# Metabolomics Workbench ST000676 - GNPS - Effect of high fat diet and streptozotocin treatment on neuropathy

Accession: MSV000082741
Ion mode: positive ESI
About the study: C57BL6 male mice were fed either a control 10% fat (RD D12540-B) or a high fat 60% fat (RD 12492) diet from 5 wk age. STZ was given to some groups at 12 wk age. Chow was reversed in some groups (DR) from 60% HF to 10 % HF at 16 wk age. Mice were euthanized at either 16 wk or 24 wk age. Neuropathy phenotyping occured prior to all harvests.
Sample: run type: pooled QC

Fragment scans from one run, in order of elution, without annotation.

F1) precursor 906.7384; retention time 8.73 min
184.0743[25%]|277.2186[10%]|491.3798[21%]|575.5063[3%]|577.5181[54%]|589.4814[64%]|614.4797[4%]|615.4971[87%]|747.6138[55%]|853.7379[11%]|871.7367[100%]|888.7593[3%]|903.8325[3%]

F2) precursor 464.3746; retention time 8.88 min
74.0979[100%]|149.0284[12%]|343.0107[9%]|343.0186[20%]|429.0917[5%]|431.0880[5%]|447.1180[15%]

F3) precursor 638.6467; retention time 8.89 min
268.2969[2%]|283.2678[2%]|284.2884[8%]|302.3019[9%]|311.2975[2%]|354.3702[4%]|355.3157[4%]|509.1775[7%]|565.2369[3%]|565.2544[1%]|565.2724[1%]|602.6172[3%]|603.5043[1%]|603.5435[3%]|620.5052[1%]|620.6343[45%]|620.6934[2%]|621.3062[15%]|621.3433[3%]|621.5853[8%]|636.6343[1%]|638.6471[100%]

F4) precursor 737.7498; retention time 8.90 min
88.1128[17%]|264.2679[2%]|579.5468[1%]|614.6260[1%]|632.6328[14%]|650.6412[8%]|702.5664[1%]|735.3841[1%]|735.4043[1%]|737.7496[100%]

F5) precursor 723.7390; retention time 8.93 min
59.0636[5%]|74.0968[6%]|264.2714[6%]|369.3517[17%]|370.3554[19%]|439.2080[4%]|495.2697[13%]|551.3165[7%]|551.3378[8%]|607.3899[27%]|608.3949[4%]|608.5807[5%]|614.6367[4%]|632.6278[35%]|650.6312[9%]|650.6586[7%]|663.4552[100%]|664.4560[6%]|688.5618[3%]|706.4963[21%]|706.5474[4%]|723.7299[84%]

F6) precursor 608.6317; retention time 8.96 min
91.0535[1%]|218.1116[1%]|218.1283[1%]|268.2986[18%]|286.3136[6%]|313.1487[1%]|330.1770[2%]|340.3741[9%]|590.6144[4%]|590.6352[15%]|591.3522[10%]|591.5831[1%]|591.5976[2%]|591.6147[1%]|591.6320[2%]|608.6367[100%]

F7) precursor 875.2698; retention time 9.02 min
59.0635[2%]|184.0716[3%]|601.5168[1%]|689.6575[3%]|690.6494[5%]|875.2629[100%]

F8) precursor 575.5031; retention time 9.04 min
95.0851[1%]|149.0226[16%]|150.0273[7%]|205.0829[7%]|206.0906[6%]|279.1592[15%]|280.1639[16%]|313.2881[1%]|575.5031[100%]

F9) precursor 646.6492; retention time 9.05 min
135.1149[1%]|244.2094[1%]|264.2682[6%]|266.2823[2%]|277.2129[1%]|278.2151[1%]|278.2823[23%]|282.2812[1%]|292.3013[2%]|296.2947[3%]|310.3179[1%]|367.3341[1%]|368.3401[2%]|369.3505[8%]|370.3556[12%]|616.6373[3%]|628.6328[7%]|644.4792[1%]|646.6458[100%]

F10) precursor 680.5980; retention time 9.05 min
367.3347[3%]|369.3503[21%]|439.2041[4%]|495.2614[19%]|551.3264[20%]|607.3902[29%]|645.5638[8%]|663.4545[100%]|680.5948[4%]

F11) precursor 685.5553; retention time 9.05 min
183.1723[2%]|317.2084[5%]|411.3500[5%]|412.3514[7%]|439.3787[32%]|440.3815[55%]|467.4091[48%]|468.4136[100%]|495.4412[5%]|496.4425[12%]

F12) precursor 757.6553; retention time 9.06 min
59.0625[4%]|59.0704[1%]|88.1079[1%]|184.0712[6%]|184.0815[1%]|185.0835[1%]|601.5157[1%]|675.6314[5%]|699.6223[1%]|757.6514[100%]

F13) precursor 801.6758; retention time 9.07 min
59.0619[2%]|88.1124[1%]|139.1261[1%]|184.0738[10%]|219.1722[5%]|551.5142[1%]|685.5518[1%]|719.6625[2%]|783.6982[1%]|801.6814[100%]

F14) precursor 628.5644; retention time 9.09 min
264.2661[13%]|264.2805[4%]|369.3501[75%]|383.2983[5%]|383.3190[2%]|411.3377[34%]|439.3792[25%]|439.3954[7%]|467.4074[15%]|499.2228[8%]|499.2402[3%]|555.3083[3%]|611.3564[3%]|628.5626[100%]

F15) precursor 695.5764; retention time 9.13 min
135.1193[1%]|161.1328[2%]|309.2365[2%]|327.2388[3%]|369.3517[28%]|370.3426[2%]|579.5402[1%]|580.5401[61%]|660.6099[1%]|695.5759[100%]

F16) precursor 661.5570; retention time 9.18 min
135.1129[3%]|147.1202[3%]|149.1365[3%]|161.1316[6%]|175.1474[2%]|177.1288[3%]|215.1752[3%]|273.2600[3%]|275.2000[3%]|278.2868[4%]|279.2838[4%]|287.2803[6%]|292.2849[4%]|293.2128[30%]|301.1447[9%]|369.3537[100%]|383.1544[3%]|626.6113[13%]|626.6456[2%]|643.6487[12%]|643.6782[3%]|661.5577[56%]

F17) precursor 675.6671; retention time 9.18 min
360.3532[25%]|640.6298[100%]|658.6414[4%]|675.6680[12%]

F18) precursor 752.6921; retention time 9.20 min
59.0637[33%]|74.0954[7%]|88.0800[6%]|88.1136[100%]|89.1184[11%]|361.2859[20%]|392.3044[21%]|474.3874[6%]|611.5358[13%]|664.4529[28%]|711.3568[7%]

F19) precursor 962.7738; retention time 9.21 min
309.2215[1%]|368.3501[2%]|369.3564[2%]|370.3504[3%]|371.3586[2%]|599.5150[2%]|601.5201[11%]|603.5175[2%]|623.4988[1%]|625.5169[1%]|645.4914[2%]|647.5049[3%]|649.5507[2%]|649.5848[1%]|682.6184[1%]|683.6356[1%]|684.6005[1%]|927.7497[23%]|944.7355[1%]|945.7488[5%]|945.7743[2%]|962.7648[100%]

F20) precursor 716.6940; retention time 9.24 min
59.0628[14%]|609.2462[1%]|699.5859[4%]|699.6166[2%]|714.3961[1%]|716.6935[100%]

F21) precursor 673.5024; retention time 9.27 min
95.0922[2%]|147.1129[3%]|149.1358[4%]|161.1355[6%]|163.1458[2%]|175.1559[8%]|303.2233[6%]|303.2457[5%]|304.2354[4%]|305.2365[3%]|358.3471[13%]|367.3433[11%]|369.3499[67%]|370.3527[28%]|371.3537[27%]|385.3022[5%]|638.6136[100%]|655.6658[5%]|664.6469[3%]

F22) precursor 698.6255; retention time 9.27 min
294.2141[1%]|311.2182[1%]|312.2227[2%]|313.2314[1%]|369.3540[7%]|370.3569[14%]|371.3573[9%]|383.3703[1%]|411.3437[3%]|425.3636[11%]|439.3816[10%]|453.3965[11%]|467.4042[2%]|481.4257[11%]|495.4448[3%]|509.4593[8%]|523.4747[5%]|537.4812[3%]|551.4949[1%]|663.6183[2%]|681.5819[2%]|698.6187[100%]

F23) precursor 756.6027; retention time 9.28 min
184.0720[3%]|337.2394[16%]|337.2616[1%]|369.3452[1%]|397.2861[1%]|652.5865[1%]|687.5417[1%]|696.5577[3%]|696.5909[24%]|756.6123[100%]

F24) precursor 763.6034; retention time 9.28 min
463.3781[31%]|464.3848[49%]|465.3961[66%]|466.3940[100%]|468.4145[19%]|490.3970[12%]|491.4077[15%]|492.4174[35%]|517.4269[11%]|518.4286[21%]|519.4368[10%]|520.4441[14%]|545.4554[12%]|546.4589[33%]|573.4878[12%]|574.4884[30%]|576.5134[16%]|601.5271[10%]|602.5229[61%]|681.6268[40%]|746.6378[30%]|763.6030[14%]

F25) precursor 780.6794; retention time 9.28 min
88.1132[5%]|102.1295[8%]|118.1217[8%]|146.9828[3%]|184.0764[13%]|475.3282[5%]|549.4897[32%]|551.5217[7%]|575.5119[6%]|577.5306[6%]|597.4974[22%]|640.6456[3%]|721.4435[3%]|721.4776[24%]|721.5078[4%]|727.6021[3%]|744.4794[9%]|745.6225[21%]|745.6445[14%]|762.6705[4%]|763.6401[10%]|780.6714[100%]

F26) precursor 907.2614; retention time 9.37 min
207.0325[1%]|221.0843[2%]|222.0883[1%]|267.0045[1%]|281.0514[3%]|282.0523[1%]|341.0192[3%]|342.0217[1%]|355.0702[6%]|356.0699[4%]|429.0909[7%]|430.0909[6%]|503.1239[1%]|578.5357[1%]|603.5296[1%]|890.2327[1%]|907.2590[100%]

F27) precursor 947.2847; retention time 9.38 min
59.0644[2%]|601.5391[1%]|604.5303[1%]|615.5057[1%]|663.4965[1%]|690.5127[1%]|911.7946[1%]|947.2877[100%]

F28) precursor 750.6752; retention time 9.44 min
88.1129[18%]|451.3720[1%]|451.3944[1%]|453.3983[4%]|463.3821[1%]|477.3777[1%]|477.3998[4%]|479.4232[1%]|491.3999[1%]|493.4170[1%]|493.4370[1%]|505.4248[2%]|521.4563[2%]|549.4819[8%]|561.4824[1%]|563.5139[1%]|575.4899[2%]|575.5132[2%]|577.5172[1%]|589.5188[1%]|603.5415[1%]|750.6700[100%]

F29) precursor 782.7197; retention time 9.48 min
88.1127[12%]|125.0006[3%]|184.0734[57%]|523.4755[12%]|551.5060[35%]|577.5054[5%]|579.5432[5%]|599.4948[10%]|599.5170[4%]|723.5028[4%]|747.6428[4%]|782.7117[100%]

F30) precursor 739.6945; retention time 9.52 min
438.3688[4%]|439.3773[75%]|440.3825[100%]|465.3927[61%]|466.3976[99%]|467.4107[13%]|468.4131[20%]|493.4256[18%]|494.4276[42%]|495.4395[5%]|496.4449[9%]|521.4562[35%]|522.4612[87%]|523.4729[4%]|524.4747[8%]|549.4882[14%]|550.4916[45%]|551.5060[3%]|552.5092[10%]|577.5204[17%]|578.5214[79%]|722.6374[6%]
